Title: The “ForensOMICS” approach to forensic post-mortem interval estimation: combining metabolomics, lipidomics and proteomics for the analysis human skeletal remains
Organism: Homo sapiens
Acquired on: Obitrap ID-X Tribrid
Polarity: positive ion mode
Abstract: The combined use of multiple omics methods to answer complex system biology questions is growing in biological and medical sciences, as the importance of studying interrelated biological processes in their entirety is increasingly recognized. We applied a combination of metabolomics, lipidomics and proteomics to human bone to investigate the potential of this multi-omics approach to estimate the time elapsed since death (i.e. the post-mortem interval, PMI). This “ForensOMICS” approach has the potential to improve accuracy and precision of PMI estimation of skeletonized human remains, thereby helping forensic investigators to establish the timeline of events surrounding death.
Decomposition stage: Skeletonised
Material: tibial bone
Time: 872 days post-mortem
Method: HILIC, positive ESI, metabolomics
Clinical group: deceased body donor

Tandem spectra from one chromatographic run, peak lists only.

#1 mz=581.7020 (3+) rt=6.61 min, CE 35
167.3960 / 88
172.3069 / 77
173.4565 / 999
173.4660 / 310
177.1115 / 414
198.6653 / 90
199.1247 / 206
221.1376 / 264
243.1496 / 102
244.5199 / 89
265.1631 / 104
282.2776 / 158
371.2192 / 100
422.8069 / 100
498.0150 / 118
537.5353 / 148
679.4043 / 126
1708.0710 / 127

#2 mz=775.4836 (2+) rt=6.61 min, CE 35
133.0854 / 753
142.1980 / 130
145.2630 / 146
173.4563 / 999
173.4657 / 353
177.1116 / 316
199.1250 / 143
219.1218 / 144
331.5435 / 139
353.2162 / 183
366.7710 / 139
372.3782 / 129
438.3228 / 168
767.4692 / 161
806.0953 / 171
931.0163 / 155
964.7171 / 158
1424.4211 / 153

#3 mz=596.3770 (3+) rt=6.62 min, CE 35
146.1911 / 92
157.4420 / 113
173.4596 / 999
177.1113 / 324
199.1247 / 236
205.1429 / 106
321.8758 / 116
327.1988 / 128
491.6352 / 117
502.5756 / 147
511.2362 / 115
579.4836 / 281
617.0843 / 125
780.1663 / 128
841.1105 / 136
913.0289 / 136

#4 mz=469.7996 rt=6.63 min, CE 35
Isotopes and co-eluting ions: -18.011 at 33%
89.0592 / 999
133.0852 / 797
158.0118 / 361
161.8502 / 385
317.9608 / 394
335.8044 / 498
369.3975 / 385

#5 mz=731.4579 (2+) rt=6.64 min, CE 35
133.0853 / 957
173.4556 / 999
173.4652 / 627
177.1115 / 302
215.8313 / 132
221.1372 / 164
381.0301 / 139
405.3322 / 153
463.5959 / 150
551.6205 / 148
648.1901 / 163
672.4169 / 137
691.3358 / 154
720.4949 / 144
737.8668 / 148
788.7194 / 159
961.6049 / 148
1075.6466 / 146

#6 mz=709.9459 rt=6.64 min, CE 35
86.9632 / 90
87.0444 / 257
89.0600 / 999
116.9335 / 92
133.0863 / 733
135.0017 / 87
177.1130 / 319
183.2258 / 91
185.9216 / 112
366.0055 / 104
496.2736 / 134
513.7648 / 111
605.4377 / 115
664.4620 / 158

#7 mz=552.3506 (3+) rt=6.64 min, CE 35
148.0697 / 157
155.0991 / 148
173.4557 / 999
173.4651 / 600
177.1115 / 830
195.2527 / 151
199.1250 / 340
221.1378 / 441
222.6969 / 146
283.1743 / 279
428.8432 / 187
467.3354 / 160
481.7163 / 163
535.4561 / 507
690.4114 / 182
1318.8162 / 193
1381.1931 / 183
1446.3467 / 177

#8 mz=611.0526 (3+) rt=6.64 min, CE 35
173.4552 / 999
173.4648 / 825
177.1117 / 795
199.1242 / 221
221.1375 / 455
293.2900 / 244
336.3997 / 224
391.7329 / 223
442.7391 / 404
490.6931 / 268
496.7123 / 418
497.3836 / 227
570.7120 / 483
599.4985 / 231
694.7036 / 269
960.5897 / 296
1073.6768 / 276
1743.3474 / 249

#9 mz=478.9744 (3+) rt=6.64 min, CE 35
133.0854 / 999
147.3490 / 454
147.3582 / 465
147.3684 / 308
147.3768 / 249
173.4548 / 251
173.4620 / 529
177.1114 / 705
201.2849 / 267
221.1381 / 443
286.5620 / 276
302.6309 / 310
304.9883 / 252
376.1295 / 308
385.5108 / 302
458.8452 / 300
566.8620 / 286
1325.6282 / 325

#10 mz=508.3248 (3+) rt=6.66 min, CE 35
133.0854 / 999
162.0072 / 120
173.4567 / 886
173.4667 / 242
177.1118 / 159
199.1246 / 188
221.1374 / 186
241.6185 / 131
250.2447 / 121
295.8222 / 130
324.7124 / 134
442.9947 / 140
470.6658 / 123
491.4304 / 374
1182.3904 / 138
1240.5035 / 127
1334.2673 / 161
1382.8722 / 132

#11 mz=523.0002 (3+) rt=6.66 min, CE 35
133.0854 / 999
147.3392 / 182
147.3581 / 373
147.3666 / 215
147.3761 / 197
155.0987 / 181
173.4591 / 257
177.1114 / 639
221.1376 / 237
257.9297 / 150
330.1516 / 156
331.8459 / 156
433.4388 / 152
458.5887 / 154
679.4155 / 157
726.9106 / 167
1444.8390 / 167
1555.3463 / 176

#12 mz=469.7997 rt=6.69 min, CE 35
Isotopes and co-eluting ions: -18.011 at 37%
89.0594 / 999
174.0302 / 361
273.1583 / 372
335.8056 / 558

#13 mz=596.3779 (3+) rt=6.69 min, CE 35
152.1469 / 78
173.4595 / 999
177.1114 / 277
196.3183 / 71
199.1251 / 108
221.1376 / 167
225.0090 / 70
227.7793 / 73
237.2692 / 73
307.4092 / 76
424.9789 / 80
446.1665 / 80
474.0838 / 89
579.4844 / 143
618.8068 / 97
669.9425 / 92
1475.8715 / 95
1729.1674 / 98

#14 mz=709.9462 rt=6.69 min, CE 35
87.0443 / 283
89.0600 / 999
97.9546 / 72
133.0863 / 649
141.8466 / 84
177.1128 / 211
202.1847 / 67
408.7732 / 70
440.2067 / 73
496.2712 / 84
518.1126 / 81
608.4002 / 86
664.4585 / 115
702.0613 / 76

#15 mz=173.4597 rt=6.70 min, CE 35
50.1379 / 101
50.4969 / 108
62.3019 / 104
66.4261 / 113
88.6507 / 103
91.0313 / 97
112.6186 / 134
119.7413 / 127
126.4954 / 111
127.1221 / 101
140.2779 / 105
173.4625 / 999

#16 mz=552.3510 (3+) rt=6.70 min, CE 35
147.3427 / 445
147.3509 / 442
147.3603 / 498
147.3691 / 464
173.4619 / 701
173.7424 / 308
177.1116 / 813
199.1251 / 462
221.1373 / 514
283.1741 / 364
307.5349 / 347
308.5089 / 296
327.5478 / 297
423.6837 / 398
449.3801 / 310
470.5002 / 337
505.6829 / 337
535.4553 / 999

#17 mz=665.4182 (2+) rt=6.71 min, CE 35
133.0854 / 999
147.3538 / 206
147.3632 / 260
147.3736 / 128
160.7456 / 133
173.4612 / 253
177.1115 / 498
199.1248 / 153
221.1380 / 261
226.5384 / 119
251.2766 / 129
358.9280 / 123
507.5660 / 168
657.4044 / 190
665.4241 / 141
899.5352 / 135
1054.2924 / 152
1107.9280 / 143

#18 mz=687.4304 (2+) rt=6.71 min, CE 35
125.1052 / 89
133.0854 / 999
136.3437 / 91
150.0752 / 91
170.2493 / 115
173.4554 / 645
173.4650 / 443
177.1118 / 431
196.6733 / 109
201.6365 / 111
221.1379 / 287
225.1796 / 124
251.6638 / 111
267.7336 / 113
319.6812 / 129
378.1105 / 133
545.9904 / 133
1228.9917 / 135

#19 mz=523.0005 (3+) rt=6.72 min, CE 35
132.2568 / 90
133.0854 / 721
142.8768 / 78
148.2118 / 100
172.3880 / 99
173.4615 / 999
177.1118 / 311
183.2436 / 117
221.1377 / 454
243.1503 / 134
284.1217 / 127
330.8446 / 141
331.8461 / 115
337.9392 / 128
364.9596 / 110
593.1587 / 111
773.0170 / 143

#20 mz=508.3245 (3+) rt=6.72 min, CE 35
133.0854 / 659
134.1533 / 74
136.1715 / 77
173.4532 / 239
173.4625 / 999
177.1115 / 413
204.0477 / 99
206.0790 / 98
221.1380 / 173
304.5863 / 113
491.4308 / 298

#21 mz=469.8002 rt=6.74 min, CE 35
68.0923 / 377
87.0436 / 525
89.0594 / 999
133.0851 / 629
173.1994 / 543
207.0587 / 438
230.2559 / 460
297.1417 / 405

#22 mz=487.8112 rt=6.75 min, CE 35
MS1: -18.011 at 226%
70.9928 / 999
87.1094 / 685
139.0478 / 704
157.0570 / 782
215.9373 / 824
235.8395 / 659

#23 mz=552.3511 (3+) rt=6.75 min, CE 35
136.2160 / 91
163.0276 / 88
173.4588 / 999
177.1117 / 343
185.0534 / 91
199.1251 / 207
213.5226 / 87
288.7451 / 109
445.1855 / 95
458.8399 / 98
469.6802 / 96
473.0601 / 109
535.4559 / 314
539.5668 / 114
593.3387 / 105
610.6434 / 99
1069.3073 / 108
1553.9270 / 112

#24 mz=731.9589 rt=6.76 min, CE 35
87.0443 / 315
89.0600 / 999
133.0865 / 744
163.8007 / 104
166.0114 / 111
177.1129 / 455
199.2479 / 123
200.0317 / 129
221.1392 / 284
229.0416 / 123
332.1532 / 120
363.9448 / 147

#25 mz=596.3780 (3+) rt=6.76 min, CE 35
173.4566 / 999
173.4657 / 317
177.1115 / 258
199.1248 / 109
221.1380 / 215
235.3942 / 110
265.1653 / 104
281.0662 / 103
283.1756 / 111
309.3209 / 116
579.4841 / 205
619.4890 / 122
916.1525 / 135
963.8732 / 122
1378.8254 / 114
1475.8470 / 127
1625.9260 / 125
1763.2600 / 143

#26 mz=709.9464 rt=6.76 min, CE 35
87.0443 / 164
89.0600 / 999
133.0864 / 755
177.1129 / 275
204.1987 / 112
221.1391 / 114
227.8201 / 106
230.0550 / 90
309.1935 / 133
352.8352 / 118
377.8221 / 101
623.7388 / 111
664.4584 / 228
702.4824 / 105

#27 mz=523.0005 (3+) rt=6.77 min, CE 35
133.0854 / 999
173.4551 / 301
173.4628 / 558
177.1116 / 738
204.9913 / 224
205.7864 / 194
221.1376 / 228
239.1483 / 212
248.6182 / 205
285.5385 / 234
331.8442 / 287
365.8494 / 221
604.1998 / 256
1096.4545 / 269
1247.1902 / 236

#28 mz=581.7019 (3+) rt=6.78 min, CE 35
155.0990 / 126
173.4541 / 559
173.4637 / 999
177.1115 / 448
199.1248 / 157
207.9787 / 153
221.1379 / 288
227.6688 / 124
229.6512 / 129
255.1983 / 130
269.1243 / 128
282.2779 / 252
330.3044 / 165
382.2329 / 130
495.3837 / 140
537.5317 / 150
902.4109 / 137
1604.0725 / 151

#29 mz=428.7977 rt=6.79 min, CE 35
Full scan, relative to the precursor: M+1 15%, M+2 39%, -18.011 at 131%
73.9672 / 993
115.8939 / 822
204.8548 / 905
287.2570 / 999
315.2385 / 870
334.3333 / 872
351.3524 / 821
389.8148 / 959

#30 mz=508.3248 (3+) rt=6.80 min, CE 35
133.0855 / 999
147.3545 / 500
147.3650 / 320
147.3736 / 256
147.3831 / 217
173.4583 / 482
177.1114 / 456
183.4152 / 225
207.6389 / 280
224.0928 / 222
259.9653 / 215
261.7401 / 239
273.1816 / 230
364.1976 / 242
418.2001 / 256
419.2565 / 291
491.4271 / 660
844.7508 / 303

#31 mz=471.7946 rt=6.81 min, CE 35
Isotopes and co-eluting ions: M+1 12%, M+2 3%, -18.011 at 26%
82.4288 / 443
147.3351 / 556
147.3534 / 999
147.3629 / 747
147.3739 / 498
147.3826 / 592
159.4602 / 519
173.4561 / 518
173.4630 / 810
188.7825 / 534
232.6427 / 491
251.0923 / 518
387.2569 / 633

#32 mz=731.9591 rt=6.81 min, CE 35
87.0411 / 94
87.0443 / 296
89.0600 / 999
133.0864 / 678
172.0723 / 102
177.1128 / 235
217.0113 / 105
248.9489 / 97
382.2765 / 103
447.5338 / 118
628.0353 / 110

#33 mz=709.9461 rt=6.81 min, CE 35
87.0444 / 266
89.0600 / 999
98.1227 / 82
102.0353 / 93
133.0864 / 520
177.1127 / 271
221.1388 / 136
244.3021 / 85
391.1010 / 93
496.2736 / 130
664.4636 / 163

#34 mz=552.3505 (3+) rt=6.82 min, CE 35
147.3458 / 414
147.3550 / 683
147.3644 / 617
147.3727 / 446
147.3828 / 346
173.4591 / 858
177.1116 / 999
212.8526 / 345
221.1376 / 573
231.0922 / 337
283.1743 / 400
496.6156 / 377
535.4541 / 727
609.5349 / 424
729.0263 / 423
787.1173 / 402
1021.3458 / 463
1425.6122 / 418

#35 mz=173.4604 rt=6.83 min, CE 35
50.8274 / 424
62.5946 / 469
85.3270 / 421
100.5968 / 500
111.1327 / 472
116.6335 / 499
120.6863 / 545
133.7510 / 489
147.3154 / 514
147.3433 / 615
147.3527 / 826
147.3632 / 728
147.3739 / 609
147.3820 / 623
154.4162 / 458
171.7565 / 488
173.4582 / 999

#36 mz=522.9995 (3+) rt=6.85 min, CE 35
133.0854 / 471
169.5251 / 86
173.3323 / 80
173.4588 / 999
177.1114 / 245
201.8252 / 88
204.9029 / 90
221.1380 / 144
223.5398 / 90
236.5740 / 91
267.3854 / 96
314.6725 / 124
397.9119 / 109
498.0516 / 101
931.6912 / 133
1125.1970 / 118
1453.3716 / 116

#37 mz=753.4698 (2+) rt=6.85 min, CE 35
133.0854 / 999
147.3454 / 333
147.3552 / 411
147.3633 / 343
147.3734 / 340
147.3808 / 208
154.7417 / 231
173.4628 / 324
177.1115 / 397
221.1380 / 429
229.9804 / 233
270.6877 / 224
280.1472 / 220
446.6233 / 291
635.3981 / 250
640.0402 / 243
881.3522 / 246
1119.8356 / 283

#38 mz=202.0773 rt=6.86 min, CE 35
86.0671 / 36
102.0910 / 32
175.8589 / 28
202.0771 / 999

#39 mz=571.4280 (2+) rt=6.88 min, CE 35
117.0903 / 87
133.0854 / 534
141.3966 / 95
147.0880 / 97
173.2479 / 96
173.4615 / 999
177.1118 / 175
178.1150 / 125
181.3052 / 106
199.1243 / 143
213.7170 / 120
221.1376 / 161
231.2601 / 117
275.3643 / 115
364.5485 / 125
415.3311 / 128
447.0806 / 140
507.9103 / 114

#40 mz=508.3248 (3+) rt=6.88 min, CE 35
133.0855 / 556
133.2175 / 90
147.5302 / 103
150.3177 / 122
173.4536 / 225
173.4627 / 999
221.1380 / 196
224.2475 / 131
229.8619 / 118
296.2589 / 124
326.6848 / 128
458.9543 / 137
470.2769 / 131
491.4314 / 325
555.3829 / 123
702.7672 / 149
825.8027 / 139
1342.2095 / 167

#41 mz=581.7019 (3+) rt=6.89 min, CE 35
144.0002 / 97
153.2647 / 111
173.4621 / 999
177.1115 / 265
184.8461 / 98
199.1246 / 160
206.5314 / 108
335.2846 / 120
1133.3846 / 143
1618.2346 / 144

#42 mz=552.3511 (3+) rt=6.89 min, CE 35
147.3417 / 617
147.3495 / 648
147.3588 / 742
147.3672 / 793
147.3754 / 472
173.4604 / 858
177.1113 / 999
221.1377 / 945
270.8986 / 408
284.3006 / 433
371.4813 / 444
429.8528 / 416
527.4502 / 437
535.4561 / 874
851.5889 / 448
931.7003 / 441
1317.5073 / 437
1612.4594 / 440

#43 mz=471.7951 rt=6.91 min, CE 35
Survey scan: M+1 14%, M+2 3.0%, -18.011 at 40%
268.9562 / 799
375.2062 / 881
397.2374 / 856
411.7702 / 725
431.9102 / 999

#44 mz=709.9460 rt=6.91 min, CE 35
87.0417 / 147
87.0444 / 445
87.0903 / 120
89.0600 / 999
97.0990 / 140
133.0865 / 644
177.1126 / 248
221.1397 / 150
262.1413 / 125
283.1748 / 122
352.3935 / 108
496.2701 / 160
549.2549 / 132
589.3471 / 141
664.4583 / 203

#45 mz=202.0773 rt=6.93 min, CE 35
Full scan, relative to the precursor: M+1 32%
64.0453 / 32
67.0614 / 35
124.9448 / 33
131.0971 / 30
135.9880 / 31
202.0771 / 999

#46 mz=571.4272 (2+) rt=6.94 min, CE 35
110.2187 / 81
115.4876 / 93
122.3292 / 83
123.5254 / 92
131.9653 / 90
133.0855 / 366
133.4188 / 123
173.4623 / 999
177.1114 / 320
178.2075 / 126
220.1373 / 124
221.1364 / 130
232.9234 / 107
309.1895 / 155
372.2284 / 115
979.4438 / 145

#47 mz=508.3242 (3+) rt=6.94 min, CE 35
133.0854 / 999
147.3439 / 261
147.3535 / 343
147.3622 / 399
147.3714 / 260
173.4569 / 395
177.1116 / 281
221.1378 / 337
313.8091 / 220
345.5110 / 239
491.4301 / 599
505.7510 / 248
556.6434 / 218
582.7529 / 255
615.9981 / 239
663.5161 / 249
1289.9200 / 251
1434.9814 / 240

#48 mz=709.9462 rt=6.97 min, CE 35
87.0442 / 222
89.0600 / 999
112.8875 / 118
133.0863 / 699
174.9697 / 121
177.1126 / 213
199.1255 / 184
205.2426 / 131
276.7927 / 150
295.9411 / 118
367.0541 / 126
385.0758 / 126
552.3353 / 214
608.3933 / 213
664.4624 / 223
665.4608 / 150

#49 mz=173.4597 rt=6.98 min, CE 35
65.0002 / 859
69.9423 / 840
86.9770 / 813
116.0761 / 900
120.9394 / 890
150.8043 / 922
158.8321 / 999

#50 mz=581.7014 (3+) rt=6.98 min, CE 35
173.4602 / 999
177.1113 / 440
199.1253 / 353
221.1374 / 470
243.1516 / 402
252.8113 / 405
282.2786 / 498
304.2082 / 378
360.8966 / 402
386.1543 / 420
445.3170 / 369
537.5326 / 479
542.8113 / 458
568.9929 / 390
613.1045 / 447
1024.2539 / 396
1218.4777 / 422
1416.7728 / 454

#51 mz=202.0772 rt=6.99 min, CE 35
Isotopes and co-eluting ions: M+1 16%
53.6707 / 31
54.4195 / 31
64.8209 / 34
67.6122 / 34
69.4272 / 34
74.8292 / 29
147.3371 / 37
147.3442 / 43
147.3542 / 55
147.3643 / 56
147.3741 / 45
147.7546 / 31
173.4554 / 35
173.4624 / 51
174.3401 / 36
202.0772 / 999

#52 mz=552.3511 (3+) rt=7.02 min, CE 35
147.3406 / 427
147.3494 / 611
147.3576 / 871
147.3666 / 516
147.3746 / 520
160.4176 / 393
173.4601 / 865
177.1118 / 927
198.1283 / 401
221.1372 / 425
240.0442 / 414
283.1734 / 463
292.1786 / 425
386.3896 / 434
464.3889 / 458
535.4563 / 999
805.6932 / 410
1052.4512 / 440

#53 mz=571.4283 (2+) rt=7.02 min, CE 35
133.0854 / 342
143.4291 / 70
151.7345 / 71
162.2786 / 70
173.4588 / 999
177.1118 / 96
196.3699 / 62
278.7988 / 68
308.2605 / 80
342.6534 / 73
345.6413 / 69
349.7755 / 76
351.1927 / 77
369.9972 / 82
427.5162 / 86
428.1305 / 74
592.1059 / 82
738.7299 / 79

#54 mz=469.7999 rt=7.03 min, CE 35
84.9096 / 518
87.0438 / 553
89.0592 / 999
90.9043 / 605
102.1371 / 595
133.0854 / 897
164.0793 / 626
182.1609 / 579
231.7883 / 689
267.2825 / 588
292.3313 / 615
340.7166 / 488
355.0489 / 571
396.3174 / 531
410.1728 / 532
456.4196 / 764
464.1348 / 539

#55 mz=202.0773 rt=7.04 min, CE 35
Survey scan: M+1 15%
70.9750 / 31
80.1018 / 34
91.0722 / 32
100.9779 / 30
102.0910 / 38
132.0314 / 33
202.0772 / 999

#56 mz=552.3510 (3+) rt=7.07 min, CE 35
137.0899 / 84
141.2279 / 98
151.0712 / 76
173.4508 / 165
173.4599 / 999
187.4198 / 95
192.7973 / 122
199.1246 / 129
216.4803 / 95
221.1374 / 138
251.0798 / 94
265.1645 / 122
535.4560 / 239
790.8720 / 119
864.1177 / 111
1191.2227 / 148
1292.9987 / 144
1511.6682 / 123

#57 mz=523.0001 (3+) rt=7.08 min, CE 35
133.0854 / 331
134.2569 / 75
142.9013 / 84
162.3439 / 75
166.5713 / 87
173.4596 / 999
177.1113 / 275
177.9603 / 91
195.3412 / 89
199.1242 / 84
208.9457 / 129
221.1377 / 145
300.5859 / 108
333.5039 / 105
343.7438 / 114
371.2832 / 108
741.7773 / 113
1485.1632 / 106

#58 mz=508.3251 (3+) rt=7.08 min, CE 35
133.0853 / 999
173.4561 / 331
173.4628 / 483
176.5435 / 280
177.1113 / 436
221.1372 / 380
221.6405 / 276
232.9672 / 285
243.1495 / 418
316.3489 / 299
491.4306 / 654
551.1164 / 343
604.7439 / 386
632.4355 / 318
815.1255 / 427
819.5837 / 307
1475.8468 / 325
1487.4562 / 335

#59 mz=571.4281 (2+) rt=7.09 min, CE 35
133.0853 / 999
141.1775 / 225
147.3348 / 231
147.3430 / 375
147.3518 / 410
147.3615 / 406
147.3702 / 355
147.3799 / 300
148.9008 / 224
173.4600 / 545
177.1113 / 266
181.4902 / 244
220.6455 / 280
244.2099 / 206
260.5115 / 290
480.7134 / 254
816.7064 / 254
1118.7122 / 243

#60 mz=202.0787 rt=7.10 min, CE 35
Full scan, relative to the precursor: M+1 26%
61.0937 / 31
98.9995 / 31
165.0662 / 30
168.0546 / 33
202.0771 / 999

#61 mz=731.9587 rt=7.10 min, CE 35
87.0442 / 260
89.0599 / 999
121.9678 / 136
133.0863 / 593
152.8932 / 142
153.0335 / 132
177.1127 / 345
180.1750 / 158
221.1381 / 169
238.0187 / 134
287.6921 / 155
353.9997 / 134
404.6736 / 155
496.4567 / 130
546.0176 / 146
597.9581 / 149
632.8004 / 135
728.2385 / 152

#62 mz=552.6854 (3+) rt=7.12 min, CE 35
154.9136 / 169
170.3098 / 176
173.4620 / 999
177.1110 / 406
187.8127 / 172
214.4723 / 179
221.1381 / 389
268.4192 / 205
321.6140 / 222
336.1307 / 196
479.8365 / 202
535.4541 / 380
791.8052 / 210
927.7445 / 217
950.9390 / 217
1044.2491 / 212
1114.8502 / 197
1222.4550 / 207

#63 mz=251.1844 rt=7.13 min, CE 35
59.0488 / 999
61.2034 / 159
62.2008 / 140
75.1361 / 178
83.4485 / 178
83.5416 / 169
98.9837 / 693
105.5926 / 146
112.2368 / 187
112.4911 / 152
118.2170 / 160
129.6604 / 161
148.1816 / 154
158.5637 / 180
173.4614 / 350

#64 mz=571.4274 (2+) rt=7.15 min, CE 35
133.0854 / 358
135.5867 / 112
141.8402 / 103
157.7861 / 105
167.6099 / 100
169.2365 / 113
173.3457 / 112
173.4566 / 999
173.4656 / 250
177.1115 / 298
181.6581 / 131
186.1561 / 113
186.4482 / 135
239.8549 / 139
243.1732 / 137
254.9927 / 120
655.9254 / 136
741.7120 / 131

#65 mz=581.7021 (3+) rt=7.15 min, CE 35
173.4587 / 999
173.4684 / 188
176.7959 / 102
180.9713 / 105
200.8880 / 101
221.1376 / 123
243.1508 / 126
269.8593 / 122
282.2778 / 122
374.3096 / 104
385.4065 / 101
537.5345 / 216
545.9205 / 106
616.5202 / 111
702.3798 / 108
874.9241 / 114
1136.3365 / 117
1523.1681 / 131

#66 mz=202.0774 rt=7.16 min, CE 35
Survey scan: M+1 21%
52.0791 / 31
60.0564 / 34
83.1059 / 33
138.9479 / 31
172.1805 / 38
202.0772 / 999

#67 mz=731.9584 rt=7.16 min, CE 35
89.0600 / 999
133.0865 / 624
150.0500 / 138
224.9385 / 137
312.1034 / 144
337.1962 / 154
368.2876 / 152
414.9376 / 158
578.8035 / 174

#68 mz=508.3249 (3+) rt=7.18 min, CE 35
133.0853 / 999
141.8240 / 293
173.4551 / 846
173.4642 / 861
177.1115 / 381
182.5059 / 340
191.4637 / 354
221.1372 / 700
249.2049 / 358
256.0253 / 309
491.4319 / 518
550.3420 / 382
609.9138 / 400
680.2925 / 397
917.5732 / 365
980.0557 / 464
1136.7506 / 427
1437.0571 / 409

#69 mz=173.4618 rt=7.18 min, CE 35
50.9350 / 519
58.0285 / 818
63.0644 / 640
89.0447 / 516
114.0912 / 999
114.8753 / 528

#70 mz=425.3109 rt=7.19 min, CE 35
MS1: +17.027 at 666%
73.2108 / 107
75.7236 / 100
91.1856 / 127
126.5457 / 120
150.5076 / 104
173.4607 / 999
183.0758 / 138
193.5671 / 104
288.2813 / 134

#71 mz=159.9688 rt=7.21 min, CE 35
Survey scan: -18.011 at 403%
56.0829 / 669
56.9113 / 681
61.9674 / 771
78.9363 / 700
92.0522 / 999
93.0364 / 907
95.9403 / 672
101.0596 / 848
105.0417 / 773

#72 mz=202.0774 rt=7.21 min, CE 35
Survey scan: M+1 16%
59.9468 / 29
70.0083 / 28
102.0909 / 37
196.9283 / 32
202.0772 / 999

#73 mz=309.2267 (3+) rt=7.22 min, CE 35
100.2911 / 242
133.1407 / 250
136.3029 / 246
147.3420 / 381
147.3510 / 505
147.3607 / 623
147.3709 / 706
147.3778 / 356
151.3105 / 347
173.4599 / 660
176.6766 / 304
187.5368 / 355
188.4362 / 347
257.8761 / 999
275.6948 / 418
284.4872 / 402
338.1178 / 413
492.3672 / 364

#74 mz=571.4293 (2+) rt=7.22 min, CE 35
133.0854 / 313
140.9322 / 72
173.4582 / 999
177.1117 / 96
199.1247 / 91
200.2677 / 69
205.3294 / 74
221.3243 / 69
224.5859 / 76
226.7807 / 72
291.4392 / 90
343.2689 / 97
383.2657 / 100
498.7203 / 89
504.1263 / 88
614.0674 / 82
802.5138 / 85
1143.0099 / 80
